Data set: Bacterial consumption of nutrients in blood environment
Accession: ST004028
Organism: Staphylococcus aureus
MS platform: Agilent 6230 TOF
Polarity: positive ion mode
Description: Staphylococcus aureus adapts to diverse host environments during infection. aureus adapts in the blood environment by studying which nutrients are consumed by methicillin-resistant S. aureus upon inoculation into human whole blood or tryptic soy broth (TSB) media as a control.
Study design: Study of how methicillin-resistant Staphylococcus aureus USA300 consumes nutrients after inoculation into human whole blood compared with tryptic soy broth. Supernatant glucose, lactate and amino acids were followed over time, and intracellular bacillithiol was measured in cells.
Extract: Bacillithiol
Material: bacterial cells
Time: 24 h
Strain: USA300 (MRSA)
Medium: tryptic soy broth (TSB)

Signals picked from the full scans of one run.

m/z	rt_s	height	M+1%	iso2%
348.079	482	9.8e3	-	-
157.099	483	3.6e4	14	-
199.128	483	5.9e3	-	-
237.127	484	1.3e4	-	-
75.051	484	8.7e3	-	-
413.329	484	7.1e3	-	-
465.260	484	7.1e3	-	-
437.243	484	7.1e3	-	-
147.074	485	2.3e4	-	-
220.108	485	2.2e4	-	-
199.096	485	7.1e3	-	-
220.074	486	1.7e4	-	-
246.212	486	1.1e4	-	-
477.010	486	6.2e3	-	-
397.222	487	6.3e3	-	-
164.090	488	5.1e4	-	-
192.113	488	6.6e3	-	-
185.118	489	1.3e4	-	-
210.106	489	1.2e4	-	-
111.043	490	1.7e4	-	-
587.280	490	6.4e3	-	-
318.240	490	5.8e3	-	-
490.222	491	1.3e4	-	-
538.401	491	8.0e3	-	-
409.024	491	7.1e3	-	-
152.071	492	3.8e4	-	-
108.042	492	3.5e4	-	-
226.086	492	2.7e4	-	-
80.948	492	2.4e4	-	-
110.058	492	2.3e4	-	-
127.074	492	1.7e4	-	-
429.325	492	1.1e4	-	-
196.101	492	8.3e3	-	-
262.098	492	8.0e3	-	-
768.160	492	7.7e3	-	-
457.347	492	7.1e3	-	-
369.295	492	6.9e3	-	-
216.138	493	1.0e4	-	-
341.269	493	9.4e3	-	-
229.147	493	6.1e3	-	-
124.074	494	4.4e4	-	-
138.053	494	4.3e4	-	-
436.216	494	7.3e3	-	-
371.125	495	2.1e4	27	-
406.336	495	1.9e4	27	-
429.170	495	1.1e4	-	-
273.173	495	6.7e3	-	-
726.464	495	6.3e3	-	-
769.307	495	6.1e3	-	-
355.288	496	2.2e4	26	-
560.526	496	1.1e4	-	-
269.110	496	9.5e3	-	-
188.205	496	7.0e3	-	-
685.437	496	6.6e3	-	-
250.187	496	6.3e3	-	-
318.243	496	5.9e3	-	-
194.123	497	2.2e4	-	-
537.400	497	2.0e4	-	-
430.168	497	1.1e4	-	-
447.177	497	8.2e3	-	-
680.480	497	6.7e3	-	-
263.108	498	5.4e4	12	-
415.050	498	3.3e4	-	-
141.089	498	2.7e4	-	-
151.086	498	1.8e4	-	-
713.093	498	1.4e4	-	-
168.103	498	1.1e4	-	-
341.036	498	9.4e3	-	-
206.077	498	8.9e3	-	-
587.554	498	8.0e3	-	-
370.228	498	6.4e3	-	-
559.523	499	2.6e4	-	-
182.117	499	1.6e4	-	-
206.080	499	7.3e3	-	-
431.175	499	6.7e3	-	-
102.091	500	4.4e4	9	-
129.103	500	2.1e4	-	-
358.988	500	2.0e4	18	66
412.152	500	1.4e4	-	-
163.004	500	1.2e4	-	-
158.156	500	1.1e4	-	-
403.209	500	7.0e3	-	-
408.318	500	6.3e3	-	-
377.206	500	5.8e3	-	-
131.163	501	3.7e4	-	-
189.127	501	3.1e4	-	-
319.137	501	2.8e4	-	-
125.059	501	2.6e4	-	-
417.048	501	2.1e4	22	-
217.110	501	1.9e4	-	-
767.157	501	1.8e4	-	-
471.112	501	1.6e4	25	-
254.118	501	1.1e4	-	-
543.158	501	1.0e4	-	-
82.945	501	9.6e3	-	-
389.143	501	9.1e3	-	-
400.318	501	9.0e3	-	-
238.124	501	7.6e3	-	-
166.090	502	2.2e4	-	-
165.087	502	1.5e4	-	-
